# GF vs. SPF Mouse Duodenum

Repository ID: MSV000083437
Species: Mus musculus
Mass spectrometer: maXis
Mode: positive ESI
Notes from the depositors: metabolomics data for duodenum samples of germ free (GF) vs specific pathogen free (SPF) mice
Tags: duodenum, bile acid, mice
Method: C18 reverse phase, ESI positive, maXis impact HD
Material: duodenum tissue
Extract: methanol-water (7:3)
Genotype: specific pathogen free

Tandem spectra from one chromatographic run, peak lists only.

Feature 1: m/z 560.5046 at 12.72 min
mz,intensity
89.0614,11
90.9757,8
122.9797,12
162.0549,23
175.0123,8
200.9484,20
209.1170,13
216.9211,11
217.0792,12
218.9191,17
221.1575,11
226.1189,12
226.9505,28
237.1459,10
241.1017,11
257.0588,8
268.1881,9
273.0671,11
275.1636,14
282.3187,11
296.8909,10
297.0930,8
298.9889,15
307.1959,15
331.8693,11
349.9549,8
405.1756,9
450.9802,8
457.2730,17
497.4266,11
515.3213,12
516.3170,8
519.2519,12
523.4412,9
558.4727,9
560.5025,100

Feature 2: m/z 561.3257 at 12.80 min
mz,intensity
82.9441,12
90.9802,11
104.0051,12
125.0186,14
158.9551,11
163.0005,11
178.1003,14
196.9924,10
202.0606,10
218.0121,12
244.9821,12
253.0435,13
264.2711,19
267.9869,11
270.9792,14
281.3015,13
282.2726,13
310.3087,10
323.9485,10
327.3336,11
330.8459,27
366.9772,10
430.4261,10
447.4379,10
456.0951,14
457.2888,10
478.9726,16
508.3400,10
515.3204,19
516.3174,12
518.3339,10
519.2938,11
526.8543,11
559.3850,63
559.5154,75
561.3236,100

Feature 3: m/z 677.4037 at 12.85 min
mz,intensity
117.0905,18
158.9590,13
181.9476,17
200.9557,12
202.9954,15
227.1202,13
228.8670,15
229.1408,13
279.1963,26
290.2682,13
299.9248,13
303.0484,14
305.9448,16
306.9330,15
317.9515,16
334.8399,13
349.2431,16
371.1560,13
394.2486,13
400.9074,16
401.1741,12
402.2179,13
404.8694,13
425.0702,12
430.8973,14
457.2684,12
476.8094,16
477.0004,15
538.3419,16
542.9547,12
544.9946,15
609.9978,13
618.9659,14
662.6628,14
675.4751,18
677.4026,100

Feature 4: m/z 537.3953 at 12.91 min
mz,intensity
88.0754,5
102.0858,5
107.9644,7
120.9926,6
140.9662,7
158.9621,6
176.0735,4
177.0243,5
207.0980,5
216.9274,4
217.9204,4
227.0642,5
263.2786,5
264.2708,9
264.9876,4
272.9814,5
282.2783,19
284.2924,5
291.8095,4
307.8126,6
311.2960,5
315.0389,5
318.7947,6
336.8057,6
337.8124,4
343.1125,4
363.7855,5
369.1994,6
370.2581,5
381.8376,6
413.3062,5
426.7868,4
453.7701,5
473.2587,5
530.3259,4
537.3944,100

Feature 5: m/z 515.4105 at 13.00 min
mz,intensity
82.0840,36
89.0066,42
90.9791,63
90.9999,54
114.9900,39
115.0204,42
143.0187,100
146.1121,43
176.0333,34
176.0649,48
226.8957,30
255.2283,31
256.2710,32
262.7909,38
266.1886,46
284.2580,38
284.2881,43
309.8306,34
311.2809,37
318.7995,38
320.8008,41
329.1682,34
332.2771,39
365.1833,44
376.9384,34
378.2440,41
389.3385,32
411.2664,38
414.2914,45
425.4107,52
446.0694,36
451.2019,54
469.3133,72
471.2828,32
501.4225,45
513.4129,79

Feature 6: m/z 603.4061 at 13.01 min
mz,intensity
216.9758,7
241.8821,12
255.1235,11
311.8458,11
372.8317,7
410.7949,6
458.1916,13
467.2179,7
475.3524,6
476.3193,9
511.3259,6
533.3543,5
537.3903,46
537.4986,11
537.5308,8
537.5815,10
538.3877,16
539.4106,8
539.4729,12
600.5206,7
601.4294,12
601.5050,7
603.4050,100

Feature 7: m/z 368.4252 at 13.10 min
mz,intensity
148.9789,3
184.1702,3
184.8965,4
185.8844,4
209.1113,2
217.0442,3
261.7621,3
265.0010,2
306.3465,3
320.2223,2
324.3284,28
324.8239,3
325.2791,4
325.3259,7
368.4256,100

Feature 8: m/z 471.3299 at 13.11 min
mz,intensity
80.9502,9
129.0918,9
132.9873,9
134.0278,11
135.0007,11
198.9219,6
208.8901,10
216.9270,13
217.0852,11
233.0038,13
265.0269,9
268.8201,13
269.0042,11
283.2882,6
313.1897,10
356.9434,14
369.2267,10
379.3175,10
380.0108,18
382.7360,12
390.1606,13
408.9939,8
410.2572,12
411.1838,7
425.2898,11
427.3061,11
469.1988,13
469.3065,10
469.3852,10
471.3279,100

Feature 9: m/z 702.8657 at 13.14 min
mz,intensity
119.9999,9
128.9630,11
158.9682,18
197.9305,11
200.8554,10
200.9540,12
206.8980,10
213.0070,9
216.9251,21
226.9529,100
227.9489,26
232.8975,10
234.8979,11
270.9786,13
286.9063,10
296.9079,9
302.8632,10
344.8603,12
353.7955,12
362.9331,12
405.9161,9
407.9130,10
410.9176,11
413.2015,9
423.2710,14
428.9871,10
430.9138,11
440.3799,10
447.9080,12
487.0673,9
501.1932,10
514.9711,13
578.9843,9
640.3019,11
681.4442,11
698.5026,10

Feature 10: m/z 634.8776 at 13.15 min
mz,intensity
107.9647,10
132.9921,11
134.0210,14
158.9636,31
158.9926,13
159.9666,14
161.0268,12
162.0540,12
172.9804,11
184.8848,13
195.9947,10
198.9641,15
206.8866,10
216.9233,13
217.2553,10
226.9524,100
227.8802,14
227.9556,10
242.9299,11
252.8725,14
273.0379,10
287.0886,11
294.9350,11
296.8570,12
304.9810,10
322.1393,14
361.0378,11
365.1627,11
371.1777,11
415.2655,12
430.9173,13
456.9739,14
527.4746,13
571.0581,14
573.4404,13
591.4011,12

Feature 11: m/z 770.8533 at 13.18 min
mz,intensity
158.9625,16
200.9510,8
203.1263,9
216.9234,14
225.2135,7
226.9511,100
227.0009,11
228.9538,8
232.8938,15
243.9397,7
254.9430,8
284.9526,8
294.9358,14
321.8669,8
323.0805,8
328.8947,7
342.8689,8
362.9253,48
413.8431,9
428.1259,8
429.8427,7
430.9120,15
431.0181,8
432.8235,7
446.9355,7
447.9026,8
478.8441,8
532.9330,7
537.4010,13
565.7147,8
567.9011,8
567.9911,7
572.8955,7
596.9563,8
628.6488,12
629.5762,9

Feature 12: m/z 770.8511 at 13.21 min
mz,intensity
90.9754,5
104.1039,4
135.0095,4
157.1200,4
158.9632,11
183.0571,4
184.0766,4
184.1021,4
194.9990,4
200.9495,5
226.9499,100
227.9483,5
257.1281,4
294.9377,7
298.9727,5
357.9043,5
360.9908,6
361.9168,4
362.8514,5
362.9256,31
364.9902,4
396.8746,8
410.8439,4
423.8793,5
424.9687,4
430.9096,14
431.0056,6
519.8756,4
566.8854,7
568.9105,4
570.8228,4
634.8655,4
703.8643,4
705.3101,5
711.5320,4
718.7563,4

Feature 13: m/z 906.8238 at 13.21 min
mz,intensity
90.9792,12
132.8860,14
140.0658,10
158.9673,9
168.0969,11
226.9493,100
227.9543,10
242.9308,27
275.2221,11
280.1211,12
285.0667,12
336.9173,14
361.4480,10
362.9270,56
362.9812,14
394.8892,10
430.9150,84
431.9211,21
432.9640,10
474.8202,14
488.8570,13
496.4015,10
498.8988,44
516.2154,11
522.1943,11
557.9215,10
566.8884,29
573.9617,12
624.8565,13
637.0197,14
702.8531,29
708.8357,10
770.8585,12
883.6984,14
901.7896,11
904.6333,10

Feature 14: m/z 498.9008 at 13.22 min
mz,intensity
90.9775,55
92.9792,11
156.9808,11
158.1435,7
158.9643,90
162.0596,8
167.8137,11
182.8960,16
184.0727,6
184.8889,19
203.0415,15
224.0250,13
226.7557,11
226.9500,100
227.9486,9
230.1085,6
252.8700,12
254.1314,5
313.2665,17
318.7827,17
324.3255,9
335.3870,6
338.8909,7
344.0740,7
382.0822,9
415.2682,14
421.2198,11
435.2135,12
437.0234,8
451.2581,8
459.8198,12
478.3315,9
480.9349,12
497.1288,12
497.3770,12
